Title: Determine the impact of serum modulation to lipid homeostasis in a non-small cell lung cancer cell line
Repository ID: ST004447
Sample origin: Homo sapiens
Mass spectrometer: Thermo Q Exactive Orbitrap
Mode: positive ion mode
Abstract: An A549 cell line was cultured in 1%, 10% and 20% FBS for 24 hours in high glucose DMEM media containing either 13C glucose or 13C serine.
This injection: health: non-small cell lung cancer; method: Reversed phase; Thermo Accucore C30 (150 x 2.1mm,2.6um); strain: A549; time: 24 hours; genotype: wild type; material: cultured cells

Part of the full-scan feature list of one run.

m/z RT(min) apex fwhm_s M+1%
851.865 26.81 1.1e5 6 56
963.905 26.82 3.0e5 11 82
682.680 26.82 2.7e5 8 -
1005.973 26.82 2.2e5 11 -
972.934 26.82 2.0e5 9 -
684.687 26.82 1.8e5 9 50
677.662 26.82 1.8e5 24 -
1335.286 26.82 1.2e5 4 -
989.991 26.82 1.9e5 11 -
977.951 26.83 4.7e5 9 58
975.945 26.83 3.8e5 11 65
678.666 26.83 3.2e5 8 47
973.938 26.83 2.7e5 11 89
983.971 26.83 2.6e5 10 56
987.985 26.83 2.1e5 10 -
1324.188 26.83 2.1e5 6 99
982.969 26.83 1.9e5 10 -
991.997 26.83 1.7e5 12 95
1331.274 26.83 1.5e5 6 71
999.953 26.83 1.4e5 14 -
1014.000 26.83 1.1e5 15 -
673.588 26.84 9.2e5 8 50
960.895 26.84 3.5e5 10 74
965.911 26.84 3.1e5 10 63
969.924 26.84 2.7e5 10 -
971.931 26.84 2.3e5 9 -
676.660 26.84 1.4e5 7 -
990.995 26.85 1.3e5 10 -
683.683 26.85 1.2e5 8 -
689.562 26.85 1.2e5 8 -
981.965 26.86 3.1e5 11 -
996.010 26.86 1.6e5 12 51
988.988 26.86 1.4e5 9 -
672.647 26.86 1.4e5 9 -
694.649 26.90 3.9e5 9 48
961.970 26.91 1.5e5 17 57
959.962 26.91 1.3e5 20 62
957.957 26.91 1.3e5 20 -
965.982 26.91 1.2e5 19 64
955.950 26.94 1.4e5 19 -
720.665 26.97 1.8e5 8 55
963.976 26.97 1.4e5 19 -
949.929 26.97 1.4e5 19 -
951.936 27.01 1.6e5 18 63
947.922 27.01 1.2e5 21 -
934.879 27.02 1.6e5 16 68
746.681 27.06 1.3e5 6 -
647.573 27.08 2.3e5 8 58
1267.202 27.09 3.0e5 6 113
908.864 27.13 1.1e6 9 63
772.696 27.13 3.7e5 8 64
656.633 27.29 1.3e5 8 60
682.649 27.32 1.2e5 8 -
688.198 27.41 1.2e5 181 -
694.688 27.43 1.4e5 477 -
1031.999 27.57 1.3e5 12 78
1029.992 27.57 1.1e5 12 75
1017.951 27.59 2.6e5 10 81
1021.965 27.59 2.1e5 10 80
1014.942 27.60 2.8e5 9 76
1036.011 27.60 1.7e5 8 65
1025.978 27.61 1.3e5 12 74
922.879 27.62 1.5e5 27 67
1038.018 27.63 1.4e5 12 -
1020.030 27.64 1.4e5 9 -
999.963 27.65 2.1e5 9 75
988.926 27.66 3.5e5 9 79
991.936 27.66 2.8e5 10 70
995.949 27.66 2.4e5 9 72
1005.983 27.67 3.7e5 8 71
1003.976 27.67 3.1e5 9 72
1022.037 27.67 1.7e5 6 -
1018.023 27.67 1.6e5 10 56
1024.042 27.67 1.2e5 18 63
1009.996 27.68 3.1e5 10 64
1001.969 27.68 2.6e5 9 66
1014.010 27.68 1.8e5 11 68
722.720 27.70 1.2e5 307 -
397.237 27.70 1.2e5 550 -
1021.032 27.71 1.2e5 21 -
300.061 27.77 1.1e5 555 -
696.758 27.78 1.8e5 22 -
343.105 27.78 1.4e5 733 -
705.693 27.79 1.1e5 155 -
551.521 27.80 1.5e5 584 -
369.351 27.82 4.9e5 9 27
696.665 27.83 5.0e5 8 51
380.241 27.90 1.8e5 610 -
527.504 27.90 1.4e5 523 -
981.973 27.91 2.6e5 12 55
996.020 27.91 1.5e5 15 -
969.934 27.91 1.3e5 10 -
962.910 27.92 2.0e5 12 68
967.927 27.92 1.8e5 9 -
980.971 27.92 1.7e5 14 -
975.953 27.92 1.7e5 12 90
990.001 27.92 1.6e5 22 77
998.027 27.92 1.5e5 14 57
978.964 27.92 1.5e5 13 -
966.924 27.92 1.2e5 11 -
